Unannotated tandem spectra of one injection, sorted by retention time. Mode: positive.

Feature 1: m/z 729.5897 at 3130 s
184.093:999 588.721:105 669.655:177 670.669:128 711.689:162

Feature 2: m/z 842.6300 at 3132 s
184.158:202 482.423:44 544.489:56 586.489:45 588.723:63 605.680:402 655.865:189 656.771:145 657.681:999 700.656:43 701.668:275 782.855:96 783.679:152 784.742:409 804.784:70 810.845:48 814.375:71 824.785:590 831.376:54 833.894:48

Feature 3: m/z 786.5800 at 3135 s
184.073:999 185.077:381 186.077:390 187.081:84 645.484:43

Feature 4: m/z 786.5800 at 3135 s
184.104:999 185.071:532 186.084:516 187.084:85 645.642:312 743.583:388

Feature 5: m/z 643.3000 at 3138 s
269.294:117 340.149:107 341.143:51 342.092:128 625.580:160 626.359:999

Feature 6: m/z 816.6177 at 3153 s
184.077:170 629.727:112 630.724:210 631.669:999 675.775:219 718.630:198 756.769:97 757.886:62 758.790:319 798.741:131

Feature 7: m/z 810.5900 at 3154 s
184.092:999 185.078:255 186.081:107

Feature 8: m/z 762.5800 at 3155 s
184.073:999 185.077:376 186.077:414 187.081:98

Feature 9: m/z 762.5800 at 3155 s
184.035:999 185.040:433 186.064:428 187.043:102

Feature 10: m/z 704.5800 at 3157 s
184.108:999 185.048:165 686.723:127

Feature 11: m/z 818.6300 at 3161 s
184.098:999 185.089:47 605.809:85 606.760:105 633.731:343 649.744:361 650.658:67 655.769:76 676.683:47 677.868:185 690.836:60 720.721:704 758.744:474 759.807:171 760.810:127 775.498:86 780.750:50 791.641:68 800.752:418

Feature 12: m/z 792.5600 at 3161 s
184.116:260 605.745:107 606.690:193 607.683:999 650.685:47 651.646:367

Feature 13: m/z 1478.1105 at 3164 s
720.692:854 721.735:337 734.743:119 735.720:52 758.722:999 759.706:386 772.764:166 773.773:51 903.846:62 941.814:61 1419.235:42

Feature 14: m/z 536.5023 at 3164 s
98.049:56 109.924:51 144.858:46 149.045:782 167.055:229 184.073:253 221.084:126 225.041:122 239.096:114 262.252:253 281.051:731 285.033:49 299.061:999 323.926:62 326.963:80 344.976:385 359.028:125 415.039:90

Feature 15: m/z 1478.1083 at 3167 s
720.705:833 734.682:148 758.688:999 772.728:155 903.760:63 941.874:59 1419.278:56

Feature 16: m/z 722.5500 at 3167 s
184.073:999 185.076:245 186.077:107 359.258:100

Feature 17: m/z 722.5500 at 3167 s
184.096:543 185.069:129 186.063:47 359.311:339 362.343:69 364.319:999 598.705:66 704.564:188

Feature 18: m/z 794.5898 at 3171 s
184.027:415 185.123:98 605.662:53 606.805:90 607.636:316 608.676:175 609.757:489 650.670:41 651.649:324 652.621:222 653.621:999 758.826:54 776.706:100

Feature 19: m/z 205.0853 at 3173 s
113.067:798 135.082:792 159.079:774 163.966:999

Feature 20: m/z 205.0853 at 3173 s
95.021:152 123.053:68 144.935:182 148.978:999 164.038:251 170.155:43 177.163:81 187.137:243 188.196:100

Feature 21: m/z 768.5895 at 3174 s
184.115:999 599.694:165 627.698:191 670.571:83 750.814:50 751.512:122

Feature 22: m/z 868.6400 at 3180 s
246.104:45 508.506:164 584.656:69 681.651:79 682.743:124 683.746:999 783.761:110 809.932:45 810.803:160 822.680:52 850.739:229

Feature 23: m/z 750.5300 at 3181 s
159.154:41 184.073:999 185.077:217 186.077:154 186.166:46 203.179:65 227.280:44 238.090:44 249.727:40 282.065:52 283.263:145 312.724:48 332.282:54 361.273:290 362.277:427 363.279:260 388.260:73 389.263:146 450.814:47 467.446:42 581.445:47 694.161:49 732.527:63 748.178:44

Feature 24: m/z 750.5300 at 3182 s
184.049:49 361.314:131 362.298:220 363.295:140 388.307:628 389.299:999 390.290:596 609.604:50 732.623:388

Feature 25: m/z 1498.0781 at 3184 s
690.635:292 704.753:57 740.736:42 758.694:999 808.716:497 822.758:66 991.911:51 1439.139:45

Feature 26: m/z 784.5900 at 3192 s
184.127:999 184.989:159 283.279:56

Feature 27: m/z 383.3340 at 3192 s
95.086:8 163.148:8 247.242:27 327.079:12 365.320:12 383.331:999

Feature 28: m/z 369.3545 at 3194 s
95.093:133 109.146:127 121.099:132 123.157:136 135.099:496 147.100:409 161.128:833 165.151:98 175.139:343 177.211:111 179.233:261 187.159:118 189.166:652 201.228:137 203.195:456 205.197:244 215.165:427 217.236:194 219.262:252 229.192:483 233.240:768 235.288:109 243.263:999 245.233:256 247.221:396 257.258:680 259.287:734 271.293:123 273.329:444 281.129:110 285.313:214 287.322:758 299.357:105 313.312:238 327.171:234 351.330:362

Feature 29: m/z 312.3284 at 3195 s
95.110:512 98.979:49 121.142:58 123.117:257 125.117:139 136.153:45 151.193:118 239.271:903 257.290:999 267.287:49 294.303:249 295.319:160

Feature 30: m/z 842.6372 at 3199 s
655.736:106 656.767:147 657.717:999 784.781:109

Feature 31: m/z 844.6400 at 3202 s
124.999:53 184.073:999 185.077:123 237.099:44 246.088:157 261.100:59 661.422:47

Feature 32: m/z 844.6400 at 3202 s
184.101:401 185.156:111 237.172:73 246.135:185 464.384:47 508.368:80 564.353:46 573.695:50 576.507:42 604.603:50 657.646:510 658.693:257 659.830:999 661.712:184 742.815:67 758.933:160 759.813:627 784.891:72 785.769:364 786.733:424 806.836:60 809.831:49 826.881:349 827.632:53 836.351:40

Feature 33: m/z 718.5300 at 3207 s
575.685:106 576.723:220 577.646:999

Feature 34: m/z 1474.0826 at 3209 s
690.764:773 704.805:112 716.771:50 758.699:726 783.823:82 784.746:999 798.833:134 873.853:58 967.875:110 1415.277:82 1455.864:43

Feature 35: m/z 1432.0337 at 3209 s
575.676:999 576.660:872 716.650:895 717.664:809

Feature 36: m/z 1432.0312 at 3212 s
575.610:999 716.015:102 716.655:762

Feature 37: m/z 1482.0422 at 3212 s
184.073:999 185.076:167 186.077:42 313.268:50 436.809:47 575.503:278 625.518:321 901.206:43 1233.600:83 1243.803:41 1257.498:79 1295.451:134 1298.161:58

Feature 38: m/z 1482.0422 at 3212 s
575.629:471 625.628:815 716.636:348 766.617:999 767.394:43

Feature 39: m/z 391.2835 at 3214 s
113.138:369 149.101:999 167.096:205 261.163:197 279.242:984

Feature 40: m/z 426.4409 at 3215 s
102.139:145 124.049:42 187.226:109 188.168:67 195.206:46 196.247:68 203.208:43 212.185:41 259.328:459 296.240:65 313.255:207 329.100:56 333.346:125 343.365:59 351.394:65 371.664:57 383.170:111 390.432:69 395.482:40 409.401:999

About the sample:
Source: Mus musculus; MERS coronavirus
Mass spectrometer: LTQ Orbitrap Velos
Method: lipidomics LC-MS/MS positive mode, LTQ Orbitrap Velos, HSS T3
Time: day 4
Treatment: icMERS-CoV MA1 infection, 5x10^6 pfu
Dose: 5x10^6 pfu
Material: lung
Strain: C57BL/6J-hDPP4
Study: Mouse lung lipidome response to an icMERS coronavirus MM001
